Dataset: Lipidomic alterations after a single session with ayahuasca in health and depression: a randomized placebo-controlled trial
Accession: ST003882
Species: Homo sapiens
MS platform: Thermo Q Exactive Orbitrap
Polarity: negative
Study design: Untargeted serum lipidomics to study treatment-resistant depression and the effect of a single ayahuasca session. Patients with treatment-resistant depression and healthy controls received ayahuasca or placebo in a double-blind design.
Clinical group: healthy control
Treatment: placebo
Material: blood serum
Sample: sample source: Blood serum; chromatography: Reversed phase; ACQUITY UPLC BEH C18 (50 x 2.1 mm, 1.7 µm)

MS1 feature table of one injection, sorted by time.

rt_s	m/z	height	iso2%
687	168.0303	1.9e5	-
687	217.0881	1.8e5	-
687	301.0108	2.4e5	-
687	135.0452	2.2e5	-
687	451.2110	1.9e5	-
687	467.2060	1.5e5	-
688	366.2708	4.4e5	-
689	847.6527	2.8e5	-
689	885.9002	2.7e5	-
689	287.0448	2.4e5	-
689	477.2702	2.3e5	-
689	187.0099	2.3e5	-
689	340.2938	2.1e5	-
689	531.3172	2.0e5	-
690	362.9820	3.7e5	-
690	717.7490	3.1e5	-
690	927.9478	2.4e5	-
690	323.1691	1.8e5	-
691	703.7337	4.2e5	-
691	549.5616	3.3e5	-
692	243.0874	2.3e5	-
692	483.1735	2.0e5	-
693	125.0432	2.8e5	-
693	669.2961	2.5e5	-
693	101.0608	2.4e5	-
693	469.1578	2.0e5	-
693	591.6081	2.0e5	-
693	561.2886	1.8e5	-
693	267.1238	1.8e5	-
693	203.0927	1.6e5	-
693	214.1895	1.3e5	-
694	233.1031	2.6e5	-
694	359.2440	2.3e5	-
694	385.2597	2.0e5	-
694	149.0607	1.9e5	-
694	471.2602	1.6e5	-
694	397.2240	1.6e5	-
694	216.9181	1.5e5	-
695	591.3187	3.5e5	-
695	457.2450	3.3e5	-
695	509.3524	2.3e5	-
695	311.1269	2.3e5	-
695	467.2057	2.1e5	-
695	269.1030	2.1e5	-
695	355.2853	2.0e5	-
695	125.0972	2.0e5	-
695	487.2544	1.9e5	-
695	495.4421	1.7e5	-
695	243.1964	1.6e5	-
695	328.1840	1.5e5	-
695	433.2084	4.5e5	-
695	745.7812	3.3e5	-
695	202.0294	3.3e5	-
695	183.1027	3.0e5	-
695	489.1910	2.2e5	-
695	475.1749	2.1e5	-
695	150.0019	1.9e5	-
695	213.0770	1.7e5	-
695	216.9890	1.7e5	-
696	577.5929	2.2e5	-
696	108.9965	2.0e5	-
697	144.1111	1.8e5	-
697	410.1630	2.4e5	-
697	353.1737	2.0e5	-
697	214.1087	1.9e5	-
697	282.2524	1.6e5	-
698	391.1976	3.4e5	-
698	385.1873	3.3e5	-
698	759.7957	2.9e5	-
698	397.3323	2.4e5	-
698	198.9757	2.3e5	-
698	501.2704	2.0e5	-
698	111.0452	1.9e5	-
698	222.9520	1.8e5	-
698	399.2752	1.5e5	-
699	429.2130	3.7e5	-
699	206.9946	3.3e5	-
699	687.5722	2.5e5	-
699	437.1954	2.0e5	-
699	295.0955	1.9e5	-
699	203.0926	1.8e5	-
699	419.2398	1.9e5	-
699	329.1971	1.8e5	-
699	494.3411	1.7e5	-
699	467.3741	1.6e5	-
699	141.0616	1.6e5	-
700	787.8269	2.5e5	-
700	209.0672	2.3e5	-
700	418.2156	2.2e5	-
700	1163.8945	1.8e5	-
700	255.0878	1.8e5	-
700	866.5918	1.7e5	-
700	605.6236	1.5e5	-
701	211.0978	2.3e5	-
701	204.0000	1.8e5	-
701	689.5578	1.8e5	-
701	291.1450	1.5e5	-
702	517.3015	2.6e5	-
702	1164.8957	2.4e5	-
702	475.2908	2.3e5	-
702	467.2057	2.3e5	-
702	108.9965	2.1e5	-
702	135.0453	1.8e5	-
702	315.1812	4.0e5	-
702	801.8429	3.0e5	-
702	519.1491	2.5e5	-
702	355.1763	2.4e5	-
702	670.5740	2.2e5	-
703	271.1917	3.2e5	-
703	127.0401	2.4e5	-
703	321.1114	2.3e5	-
703	168.0303	2.3e5	-
703	211.0591	1.8e5	-
703	415.2704	1.6e5	-
704	243.0875	2.4e5	-
704	523.2563	2.1e5	-
704	313.2750	2.0e5	-
705	382.3411	2.8e5	-
705	531.2824	2.8e5	-
705	214.1532	2.4e5	-
705	668.6029	2.4e5	-
705	357.2283	2.3e5	-
705	195.1027	1.8e5	-
705	355.1529	1.6e5	-
705	186.1136	4.8e5	-
705	113.0609	4.7e5	-
705	643.5548	2.9e5	-
705	829.8745	2.4e5	-
705	445.2079	2.3e5	-
705	494.2245	2.2e5	-
705	351.2520	2.1e5	-
705	297.1706	2.1e5	-
705	543.2831	1.9e5	-
705	353.1736	1.8e5	-
705	325.1656	1.7e5	-
706	215.1290	3.9e5	-
706	410.1631	2.0e5	-
707	242.2208	4.5e5	-
707	470.2792	3.3e5	-
707	487.2907	2.9e5	-
707	255.0877	2.6e5	-
707	383.3170	2.4e5	-
707	341.3062	2.3e5	-
707	353.1991	2.0e5	-
707	339.1580	1.8e5	-
707	515.3002	1.8e5	-
707	211.1340	3.8e5	-
707	447.2238	3.1e5	-
707	319.1764	3.1e5	-
707	424.3880	2.7e5	-
707	352.2131	2.5e5	-
707	264.1607	2.4e5	-
707	369.1917	2.2e5	-
707	178.9783	1.9e5	-
707	450.1980	1.8e5	-
707	451.3800	1.7e5	-
708	227.1291	4.2e5	-
708	429.2494	3.7e5	-
708	253.1436	2.8e5	-
708	431.2650	2.6e5	-
708	117.0558	2.5e5	-
708	396.1465	2.5e5	-
708	365.2363	2.5e5	-
708	377.9668	2.0e5	-
708	537.4887	2.0e5	-
708	281.1745	2.0e5	-
708	214.1895	1.8e5	-
708	245.1760	1.7e5	-
708	420.1878	1.5e5	-
709	501.3071	2.5e5	-
709	137.0608	2.0e5	-
710	242.1763	4.9e5	-
710	172.1425	3.3e5	-
710	202.0295	3.0e5	-
710	425.3274	2.7e5	-
710	297.2071	1.8e5	-
710	341.2333	4.6e5	-
710	371.2076	4.1e5	-
710	171.0664	3.3e5	-
710	197.0820	2.8e5	-
710	549.5252	2.4e5	-
710	206.1551	2.2e5	-
710	397.1999	1.9e5	-
710	243.1965	1.8e5	-
711	684.5980	3.7e5	-
711	473.2794	3.7e5	-
711	395.3532	2.1e5	-
711	208.0155	2.0e5	-
712	341.1604	3.0e5	-
712	231.1238	2.4e5	-
712	267.1238	2.0e5	-
712	375.2389	3.7e5	-
712	503.2863	3.4e5	-
712	515.3224	2.6e5	-
712	487.2547	2.5e5	-
712	501.2709	2.3e5	-
712	253.1074	2.3e5	-
712	698.5132	2.3e5	-
712	337.1425	2.0e5	-
712	427.2341	1.8e5	-
